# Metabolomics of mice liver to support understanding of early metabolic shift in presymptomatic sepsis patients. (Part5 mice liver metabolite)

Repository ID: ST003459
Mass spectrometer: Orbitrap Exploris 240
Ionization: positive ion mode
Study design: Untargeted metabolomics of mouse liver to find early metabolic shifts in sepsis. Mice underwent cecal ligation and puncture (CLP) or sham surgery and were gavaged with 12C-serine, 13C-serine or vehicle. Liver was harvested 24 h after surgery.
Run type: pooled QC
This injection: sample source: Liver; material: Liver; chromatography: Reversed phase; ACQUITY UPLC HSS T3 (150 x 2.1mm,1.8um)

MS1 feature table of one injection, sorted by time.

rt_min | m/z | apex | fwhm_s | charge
7.05 | 630.555 | 5.2e5 | 4 | -
7.05 | 213.110 | 2.9e5 | 3 | -
7.05 | 741.413 | 2.3e5 | 3 | -
7.05 | 141.091 | 2.0e5 | 15 | -
7.05 | 158.118 | 1.9e5 | 3 | -
7.05 | 552.300 | 1.7e5 | 3 | -
7.05 | 743.396 | 1.3e5 | 6 | -
7.06 | 467.302 | 8.7e5 | 3 | 2
7.06 | 512.345 | 7.2e5 | 3 | -
7.06 | 676.630 | 2.9e5 | 3 | -
7.06 | 793.418 | 2.5e5 | 5 | -
7.06 | 378.239 | 2.2e5 | 6 | -
7.07 | 311.142 | 1.2e6 | 2 | -
7.07 | 449.276 | 5.5e5 | 4 | -
7.07 | 708.359 | 5.1e5 | 3 | 3
7.07 | 676.881 | 4.6e5 | 3 | -
7.07 | 325.222 | 3.1e5 | 5 | -
7.07 | 707.637 | 2.8e5 | 3 | 2
7.07 | 867.662 | 2.5e5 | 3 | -
7.07 | 707.889 | 2.5e5 | 3 | -
7.07 | 123.080 | 1.6e5 | 5 | -
7.09 | 840.496 | 1.4e6 | 3 | -
7.09 | 840.245 | 1.3e6 | 3 | 2
7.09 | 672.598 | 1.1e6 | 3 | -
7.09 | 506.830 | 9.6e5 | 3 | -
7.09 | 398.209 | 9.3e5 | 4 | -
7.09 | 672.399 | 8.6e5 | 3 | -
7.09 | 770.700 | 7.7e5 | 3 | -
7.09 | 839.996 | 7.6e5 | 4 | 1
7.09 | 769.152 | 7.4e5 | 3 | -
7.09 | 672.799 | 5.7e5 | 3 | -
7.09 | 769.060 | 5.2e5 | 3 | -
7.09 | 672.197 | 4.6e5 | 3 | -
7.09 | 771.066 | 4.6e5 | 3 | -
7.09 | 835.967 | 4.3e5 | 3 | -
7.09 | 677.132 | 4.2e5 | 3 | -
7.09 | 867.463 | 3.6e5 | 4 | -
7.09 | 846.465 | 3.5e5 | 3 | -
7.09 | 544.651 | 3.3e5 | 3 | -
7.09 | 835.715 | 3.2e5 | 3 | 2
7.09 | 856.453 | 3.0e5 | 5 | -
7.09 | 705.308 | 2.7e5 | 3 | -
7.09 | 723.396 | 2.5e5 | 5 | -
7.09 | 694.640 | 2.1e5 | 3 | -
7.09 | 867.264 | 2.0e5 | 3 | -
7.09 | 165.091 | 1.6e5 | 7 | -
7.09 | 722.895 | 1.5e5 | 3 | -
7.10 | 633.232 | 1.4e6 | 3 | -
7.10 | 616.388 | 1.4e6 | 3 | 3
7.10 | 770.517 | 1.3e6 | 3 | -
7.10 | 611.250 | 1.3e6 | 3 | -
7.10 | 870.266 | 1.1e6 | 3 | -
7.10 | 770.336 | 9.0e5 | 4 | -
7.10 | 489.315 | 9.0e5 | 3 | -
7.10 | 770.426 | 9.0e5 | 3 | -
7.10 | 769.336 | 8.6e5 | 3 | -
7.10 | 870.468 | 8.5e5 | 3 | -
7.10 | 770.610 | 8.2e5 | 3 | -
7.10 | 847.368 | 8.1e5 | 3 | -
7.10 | 706.393 | 8.0e5 | 3 | -
7.10 | 845.963 | 7.6e5 | 3 | -
7.10 | 770.790 | 7.5e5 | 3 | -
7.10 | 846.066 | 7.3e5 | 3 | -
7.10 | 845.867 | 7.2e5 | 3 | -
7.10 | 770.247 | 6.9e5 | 3 | -
7.10 | 823.936 | 6.7e5 | 3 | -
7.10 | 870.668 | 6.3e5 | 3 | -
7.10 | 769.243 | 6.1e5 | 4 | -
7.10 | 846.166 | 6.1e5 | 3 | 1
7.10 | 827.982 | 6.0e5 | 3 | -
7.10 | 769.429 | 6.0e5 | 3 | -
7.10 | 770.880 | 5.9e5 | 3 | -
7.10 | 870.066 | 5.8e5 | 3 | -
7.10 | 940.071 | 5.5e5 | 2 | -
7.10 | 706.140 | 5.4e5 | 3 | 3
7.10 | 847.268 | 5.4e5 | 4 | -
7.10 | 847.668 | 5.3e5 | 3 | -
7.10 | 847.567 | 5.2e5 | 3 | -
7.10 | 706.308 | 5.0e5 | 3 | -
7.10 | 706.726 | 4.6e5 | 2 | -
7.10 | 870.868 | 4.6e5 | 3 | -
7.10 | 706.225 | 4.6e5 | 4 | 3
7.10 | 823.431 | 4.1e5 | 5 | -
7.10 | 769.516 | 3.9e5 | 3 | -
7.10 | 86.096 | 3.9e5 | 5 | -
7.10 | 826.238 | 3.7e5 | 3 | -
7.10 | 654.731 | 3.7e5 | 3 | 3
7.10 | 771.946 | 3.7e5 | 3 | -
7.10 | 768.968 | 3.5e5 | 3 | -
7.10 | 769.608 | 3.0e5 | 3 | -
7.10 | 939.852 | 2.4e5 | 5 | -
7.10 | 812.946 | 2.3e5 | 3 | -
7.10 | 760.408 | 2.2e5 | 5 | -
7.10 | 777.414 | 2.2e5 | 5 | -
7.10 | 471.258 | 1.9e5 | 3 | -
7.10 | 828.435 | 1.6e5 | 4 | -
7.11 | 511.328 | 8.0e5 | 3 | -
7.11 | 88.022 | 7.0e5 | 3 | -
7.11 | 621.394 | 4.0e5 | 3 | -
7.11 | 683.880 | 3.5e5 | 3 | -
7.11 | 719.051 | 3.3e5 | 3 | 3
7.11 | 857.067 | 3.1e5 | 4 | -
7.11 | 705.390 | 2.1e5 | 3 | -
7.11 | 227.128 | 1.9e5 | 11 | -
7.12 | 753.411 | 1.2e6 | 3 | 2
7.12 | 566.299 | 9.8e5 | 3 | -
7.12 | 698.909 | 6.2e5 | 3 | -
7.12 | 838.438 | 4.0e5 | 3 | -
7.12 | 736.602 | 2.9e5 | 3 | -
7.12 | 784.942 | 2.9e5 | 5 | -
7.12 | 490.266 | 2.4e5 | 3 | -
7.13 | 718.095 | 1.4e6 | 3 | -
7.13 | 758.275 | 1.3e6 | 3 | -
7.13 | 860.911 | 1.2e6 | 3 | -
7.13 | 717.427 | 1.2e6 | 3 | -
7.13 | 758.107 | 8.6e5 | 3 | 3
7.13 | 615.368 | 8.2e5 | 3 | -
7.13 | 861.511 | 6.9e5 | 3 | -
7.13 | 615.223 | 6.9e5 | 3 | -
7.13 | 729.600 | 6.9e5 | 3 | -
7.13 | 615.511 | 6.7e5 | 3 | -
7.13 | 533.341 | 6.7e5 | 3 | -
7.13 | 860.711 | 6.2e5 | 2 | 1
7.13 | 758.608 | 6.1e5 | 4 | -
7.13 | 615.654 | 6.0e5 | 3 | -
7.13 | 146.118 | 4.6e5 | 7 | -
7.13 | 650.238 | 4.1e5 | 3 | -
7.13 | 909.528 | 4.0e5 | 3 | -
7.13 | 650.094 | 3.9e5 | 3 | -
7.13 | 764.401 | 3.7e5 | 3 | -
7.13 | 466.274 | 3.4e5 | 3 | -
7.13 | 517.396 | 3.0e5 | 3 | -
7.14 | 593.329 | 1.0e6 | 3 | -
7.14 | 821.707 | 9.6e5 | 2 | -
7.14 | 821.459 | 9.0e5 | 3 | 2
7.14 | 219.138 | 6.2e5 | 3 | -
7.14 | 719.928 | 5.4e5 | 3 | 3
7.14 | 909.728 | 5.1e5 | 4 | -
7.14 | 335.134 | 4.3e5 | 3 | -
7.14 | 229.143 | 4.2e5 | 3 | -
7.14 | 797.459 | 4.2e5 | 3 | -
7.14 | 796.790 | 4.1e5 | 3 | -
7.15 | 229.227 | 9.7e5 | 3 | -
7.15 | 555.355 | 6.4e5 | 3 | -
7.15 | 844.797 | 4.8e5 | 3 | -
7.15 | 819.263 | 2.7e5 | 3 | -
7.15 | 84.960 | 2.1e5 | 98 | -
7.16 | 750.295 | 1.4e6 | 3 | 3
7.16 | 675.567 | 1.2e6 | 3 | -
7.16 | 750.741 | 1.0e6 | 3 | -
7.16 | 675.667 | 9.9e5 | 3 | -
7.16 | 675.466 | 9.3e5 | 3 | -
7.16 | 688.370 | 8.4e5 | 5 | -
7.16 | 764.745 | 8.4e5 | 3 | -
7.16 | 844.206 | 7.0e5 | 3 | -
7.16 | 750.852 | 6.7e5 | 3 | -
7.16 | 764.633 | 5.9e5 | 3 | 3
7.16 | 332.197 | 5.9e5 | 3 | -
7.16 | 688.471 | 5.7e5 | 3 | -
7.16 | 843.956 | 5.5e5 | 4 | 2
7.16 | 844.080 | 5.1e5 | 3 | 2
7.16 | 844.330 | 5.0e5 | 3 | -
7.16 | 688.271 | 4.6e5 | 3 | -
7.16 | 675.267 | 4.5e5 | 4 | -
7.16 | 688.572 | 4.1e5 | 3 | -
7.16 | 614.334 | 3.3e5 | 3 | -
7.16 | 698.143 | 3.2e5 | 3 | -
7.16 | 764.525 | 3.0e5 | 3 | 3
7.16 | 750.073 | 2.9e5 | 3 | -
7.16 | 697.896 | 2.8e5 | 4 | -
7.16 | 455.739 | 2.6e5 | 3 | -
7.16 | 169.122 | 2.5e5 | 11 | -
7.16 | 860.462 | 2.3e5 | 3 | -
7.16 | 173.117 | 1.9e5 | 5 | -
7.16 | 168.138 | 1.8e5 | 3 | -
7.17 | 716.833 | 9.0e5 | 3 | -
7.17 | 675.366 | 8.0e5 | 5 | 2
7.17 | 675.767 | 6.9e5 | 3 | -
7.17 | 750.183 | 6.6e5 | 3 | -
7.17 | 716.609 | 6.3e5 | 3 | 3
7.17 | 716.720 | 6.1e5 | 3 | 3
7.17 | 227.175 | 5.0e5 | 3 | -
7.17 | 865.807 | 5.0e5 | 3 | -
7.17 | 806.185 | 4.4e5 | 3 | -
7.17 | 777.421 | 4.1e5 | 5 | -
7.17 | 107.085 | 3.9e5 | 6 | -
7.17 | 645.149 | 3.8e5 | 3 | -
7.17 | 321.131 | 3.5e5 | 3 | -
7.17 | 699.680 | 3.2e5 | 3 | -
7.17 | 223.130 | 3.0e5 | 4 | -
7.17 | 645.050 | 2.5e5 | 3 | -
7.17 | 702.381 | 2.5e5 | 6 | 3
7.17 | 863.981 | 2.4e5 | 4 | -
7.17 | 81.070 | 2.1e5 | 5 | -
7.17 | 163.075 | 2.1e5 | 3 | -
7.18 | 811.466 | 1.3e6 | 3 | -
7.18 | 733.061 | 1.0e6 | 3 | -
7.18 | 959.953 | 1.0e6 | 3 | -
7.18 | 733.173 | 9.0e5 | 3 | -
7.18 | 958.949 | 9.0e5 | 3 | -
